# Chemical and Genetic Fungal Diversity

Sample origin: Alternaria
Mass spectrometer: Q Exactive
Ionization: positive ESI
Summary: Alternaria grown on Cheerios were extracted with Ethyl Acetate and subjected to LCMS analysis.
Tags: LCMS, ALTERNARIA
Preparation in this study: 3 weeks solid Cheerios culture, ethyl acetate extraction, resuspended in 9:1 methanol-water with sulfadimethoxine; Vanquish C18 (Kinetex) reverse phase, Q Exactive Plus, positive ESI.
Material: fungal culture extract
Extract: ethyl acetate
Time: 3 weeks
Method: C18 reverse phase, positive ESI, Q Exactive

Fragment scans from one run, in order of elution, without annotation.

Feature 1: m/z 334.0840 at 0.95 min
293.058:100 288.052:94 270.042:78 311.068:28 158.974:11 294.061:9 252.030:8 289.056:8 334.085:6 271.044:6 176.984:5

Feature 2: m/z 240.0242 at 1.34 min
198.112:100 199.116:19 153.091:11 181.085:7 196.034:5 125.023:5 142.050:5 139.039:4

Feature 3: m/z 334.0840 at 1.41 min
288.052:100 293.058:98 270.042:82 311.068:25 158.974:13 294.061:8 252.031:8 289.055:8 176.984:6 334.085:6 271.043:5

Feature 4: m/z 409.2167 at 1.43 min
151.072:100 195.098:42 165.089:29 227.125:27 197.114:6

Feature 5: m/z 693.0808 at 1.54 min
357.036:100 359.035:86 358.038:20 202.968:6 165.810:5 157.876:5 89.068:5

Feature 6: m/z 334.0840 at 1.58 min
293.058:100 288.052:90 270.042:76 311.068:28 287.034:18 299.034:18 158.974:10 283.012:9 294.061:8 252.030:7 176.984:6 289.055:6 221.012:6 334.084:6 271.044:5 257.024:5 239.022:4

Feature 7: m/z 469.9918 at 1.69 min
345.991:100 469.992:43 407.992:36 364.001:28 346.995:13

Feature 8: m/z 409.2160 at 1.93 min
151.072:100 195.099:83 165.088:60 227.125:40 183.099:18 153.088:12 329.044:5

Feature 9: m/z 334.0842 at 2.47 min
288.052:100 293.058:90 270.042:82 311.068:25 158.974:10 252.031:8 334.085:8 289.055:6 294.066:6 176.984:6 271.050:5 271.024:4

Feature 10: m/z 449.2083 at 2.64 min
249.107:100 387.171:41 205.080:30 217.080:15 419.198:14 173.054:11 161.054:11 237.107:10 231.065:9 250.109:6

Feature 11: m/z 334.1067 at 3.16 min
270.065:100 288.076:48 293.058:30 293.134:23 288.051:15 120.057:15 270.041:15 252.054:13 293.082:13 177.007:13 158.996:8 271.068:7 311.068:7 183.992:7 316.080:6 234.043:6 274.071:5 311.093:5

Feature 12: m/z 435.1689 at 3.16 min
435.166:100 417.156:19 324.101:6 418.144:5 376.132:4 364.169:3 392.162:3 322.111:2 407.177:2 258.092:2 391.180:2 378.097:2 375.123:2 388.119:2 351.146:2 361.094:2 314.071:1 102.091:1

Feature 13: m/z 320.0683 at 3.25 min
279.042:100 274.037:75 256.026:70 297.052:24 320.069:9 280.045:9 158.973:7 238.014:7 275.039:6 257.029:5

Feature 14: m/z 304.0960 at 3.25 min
258.064:100 113.059:36 276.075:25 240.053:14 260.089:12 281.080:12 287.054:6 259.066:6 219.065:4

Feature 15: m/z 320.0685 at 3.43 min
279.042:100 274.037:69 256.026:64 297.052:24 320.068:15 280.045:8 158.974:7 238.015:7 301.034:7 301.116:4 257.029:4 275.039:4 176.984:4

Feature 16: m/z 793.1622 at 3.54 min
471.096:100 425.091:19 453.086:19 472.100:18 303.049:17 443.102:16 456.073:13 261.075:11 497.076:10 217.085:7 400.083:7 512.123:6 410.070:6 428.041:6 188.083:6 515.088:6 438.061:6 231.064:5

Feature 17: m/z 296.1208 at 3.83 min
259.096:100 241.085:96 203.106:63 277.106:58 231.101:42 217.085:37 193.049:32 260.099:30 242.089:28 213.091:21 278.110:18 204.110:15 205.085:13 229.085:13 232.104:11 69.033:11 189.091:9 218.089:8

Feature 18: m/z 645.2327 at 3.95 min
448.128:100 392.065:93 336.003:15 449.131:12 393.068:9 345.016:6 374.055:4

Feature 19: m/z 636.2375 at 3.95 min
636.237:100 457.144:65 439.133:14 278.050:14 458.146:10 442.084:7 180.102:5 456.149:5 124.039:4 472.130:3 440.136:3

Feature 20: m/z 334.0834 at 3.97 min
293.057:100 288.052:67 270.042:64 311.068:21 334.084:14 294.060:9 158.974:8 252.030:7 257.080:5 234.073:5 289.055:5 271.044:4

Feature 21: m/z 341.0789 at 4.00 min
220.974:100 243.990:73 202.963:18 201.088:10 230.970:8

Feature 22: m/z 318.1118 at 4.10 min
272.080:100 290.091:29 295.096:15 254.069:12 273.083:7

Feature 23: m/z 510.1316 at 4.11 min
484.153:100 510.134:17 485.157:16 466.143:10 454.143:5

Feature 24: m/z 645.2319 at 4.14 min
392.065:100 448.128:94 336.003:16 449.131:12 393.068:11 345.016:7 374.055:4

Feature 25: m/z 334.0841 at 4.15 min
293.058:100 288.052:72 270.042:65 311.068:22 334.084:18 272.091:12 294.060:9 158.974:9 252.030:6 289.055:5 176.984:5 271.045:5

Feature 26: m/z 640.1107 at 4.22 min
533.089:100 605.073:92 287.055:86 231.065:60 319.027:58 291.031:51 301.016:43 275.034:43 331.026:36 269.044:36 259.062:33 288.061:30 303.031:29 305.065:28 243.064:25 247.040:24 213.054:23 303.050:23

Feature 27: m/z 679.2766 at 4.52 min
377.126:100 679.276:65 179.106:46 359.115:40 237.079:26 319.153:21 400.142:16 255.090:15 343.026:12 283.132:11 273.075:10 161.096:10 378.130:10 301.143:9 255.136:8 139.057:7 395.137:5 259.132:5

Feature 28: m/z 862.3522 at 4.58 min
448.128:100 392.065:87 449.131:13 336.003:12 393.068:9 345.016:5

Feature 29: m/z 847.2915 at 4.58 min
415.233:100 434.113:79 378.050:56 312.170:55 433.069:52 415.058:30 199.144:25 376.049:25 302.149:23 171.149:19 416.236:19 358.037:17 330.180:13 369.053:13 217.097:13 238.154:12 256.180:12 358.212:10

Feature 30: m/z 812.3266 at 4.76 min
392.066:100 448.128:86 573.212:63 350.055:21 517.150:21 336.003:15 449.131:15 574.215:14 419.128:13 393.068:12 345.016:5

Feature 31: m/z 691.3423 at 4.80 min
357.166:100 177.052:18 203.104:15 358.170:11

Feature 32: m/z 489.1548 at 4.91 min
392.065:100 448.128:79 336.003:21 393.068:12 449.131:11 345.016:9 374.055:6 350.055:4

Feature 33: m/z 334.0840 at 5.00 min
293.058:100 288.052:64 270.042:60 257.080:43 334.082:41 311.068:22 60.045:13 294.060:9 158.974:8 316.284:7 252.030:6 275.091:6 293.993:6 289.055:5 271.044:5 176.984:4

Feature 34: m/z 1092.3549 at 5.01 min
448.128:100 392.065:97 336.003:16 449.131:12 393.068:10 345.016:7 374.055:4

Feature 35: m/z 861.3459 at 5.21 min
448.128:100 392.065:91 574.211:66 664.242:38 620.216:20 336.003:14 575.214:14 449.131:13 393.068:11 602.206:10 665.244:9 413.078:8 559.188:5 531.193:4 621.219:4

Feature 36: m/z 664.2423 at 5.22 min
574.211:100 664.242:22 575.214:22 413.078:17 602.206:12 559.188:8 531.194:8 411.062:7 401.054:5 546.219:4 308.176:4 547.203:4 563.195:4

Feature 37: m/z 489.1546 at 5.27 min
392.065:100 448.128:80 336.003:21 393.068:12 449.131:12 345.016:10 374.055:6 350.055:4

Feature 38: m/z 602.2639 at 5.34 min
405.159:100 419.175:37 406.162:11 420.178:4

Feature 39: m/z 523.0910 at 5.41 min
523.091:100 467.028:56 362.007:13 411.013:8 468.031:7 466.021:5 345.004:5 363.014:5 397.024:4 505.105:4 428.018:4 346.012:4 424.010:3 439.033:2 402.039:2

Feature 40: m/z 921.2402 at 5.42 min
438.089:100 539.086:54 392.065:30 448.128:28 724.135:17 483.024:17 437.082:16 382.027:13 439.093:12 540.089:8 523.093:7 327.081:7 449.131:6 381.019:5 336.002:4 393.068:4

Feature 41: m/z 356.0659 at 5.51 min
328.071:100 253.998:91 272.009:55 240.966:22 226.951:21 212.971:14 235.987:14 295.024:10 329.073:10 230.982:7 255.001:6 337.254:4 81.070:4 209.164:4 95.085:4

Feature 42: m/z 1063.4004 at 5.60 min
419.174:100 448.128:19 392.065:18 420.177:10

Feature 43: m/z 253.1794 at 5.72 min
253.176:100 157.086:62 169.086:57 235.169:45 175.148:34 95.085:32 135.117:31 139.075:30 107.085:26 111.117:21 212.128:19 69.070:18 111.080:17 226.951:17 217.158:16 133.101:16 121.101:15 93.070:13

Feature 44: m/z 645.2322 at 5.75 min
392.065:100 448.128:99 336.003:16 449.131:12 393.068:10 345.016:6 374.055:4

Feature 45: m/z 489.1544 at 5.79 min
392.065:100 448.127:80 336.003:21 449.130:12 393.068:12 345.015:9 374.055:5

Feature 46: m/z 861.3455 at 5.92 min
448.128:100 392.065:91 336.003:14 449.131:13 393.068:10 345.016:5

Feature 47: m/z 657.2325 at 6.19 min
448.128:100 392.065:90 336.003:12 449.131:12 393.068:9 460.128:5 657.232:5 345.016:5

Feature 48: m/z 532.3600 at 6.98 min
220.094:100 335.255:77 532.361:40 336.258:7 195.003:5 335.190:4 353.199:4 221.097:4

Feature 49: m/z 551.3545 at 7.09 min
551.355:100 184.073:25 184.169:7 185.077:2 86.096:2 465.245:2 199.094:1 127.036:1

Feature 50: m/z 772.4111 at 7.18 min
392.065:100 448.128:89 574.305:52 449.131:38 575.308:36 393.069:34 336.003:15 281.058:14 377.200:11 306.278:10 184.073:7 351.099:7 345.015:6 352.192:5 324.076:5 337.084:5 378.204:5 576.311:5

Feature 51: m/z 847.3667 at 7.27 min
392.065:100 448.128:91 476.123:26 336.003:16 432.096:16 449.132:15 201.163:12 606.237:11 393.068:10 650.263:6 175.148:6 345.016:5 350.055:5 229.194:4 487.115:4 374.056:4 477.126:4 443.089:4

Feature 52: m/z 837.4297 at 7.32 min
412.178:100 394.168:47 435.194:40 793.406:29 749.380:24 413.182:15 794.410:11 430.189:10 750.383:8 436.198:7 201.163:6 837.430:6 395.171:6 456.205:5 230.033:5 95.085:4 339.289:4

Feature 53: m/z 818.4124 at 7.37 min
419.175:100 621.309:18 420.178:14 577.284:9 362.104:6 622.313:4

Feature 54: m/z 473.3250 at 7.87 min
253.195:100 271.205:82 473.318:60 313.216:53 185.081:46 431.253:44 395.293:44 455.314:43 161.132:33 81.070:32 95.085:31 69.070:28 109.101:27 432.256:27 157.101:25 147.117:23 85.065:20 95.049:17

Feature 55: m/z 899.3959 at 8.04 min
609.260:100 465.131:88 680.309:86 412.156:36 637.291:30 438.143:22 610.263:19 681.312:19 899.394:17 364.071:12 421.141:12 442.203:11 440.189:10 466.133:10 483.204:9 448.129:9 236.089:8 453.182:7

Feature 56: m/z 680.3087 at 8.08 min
465.131:100 609.260:84 680.309:39 412.156:36 438.143:24 637.291:24 610.263:19 421.141:14 364.071:14 466.133:13 440.188:13 442.203:11 447.118:11 336.076:11 483.206:10 448.127:10 270.042:9 288.052:9

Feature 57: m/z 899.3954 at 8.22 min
609.260:100 465.131:90 680.309:74 412.156:35 637.291:29 438.143:22 610.263:19 681.312:15 899.396:15 421.141:13 440.188:12 364.071:11 466.133:10 442.204:9 448.127:9 236.089:9 483.205:8 485.221:7

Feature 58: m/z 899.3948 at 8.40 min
609.260:100 465.130:88 680.309:83 412.156:36 637.291:28 681.312:21 610.263:21 438.143:20 899.393:14 421.141:12 466.133:12 364.071:12 440.188:11 442.203:10 448.127:8 483.205:8 638.294:7 447.117:7

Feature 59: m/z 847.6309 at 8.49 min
424.320:100 220.169:37 406.309:18 425.323:18 81.070:8 86.096:4 187.148:4

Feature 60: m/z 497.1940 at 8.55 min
456.167:100 497.194:73 474.177:68 284.042:26 412.140:26 446.145:22 240.016:20 74.097:17 457.171:15 219.067:13 475.180:12 469.162:11 307.058:11 198.112:11 430.151:10 263.032:8 266.031:7 300.037:6
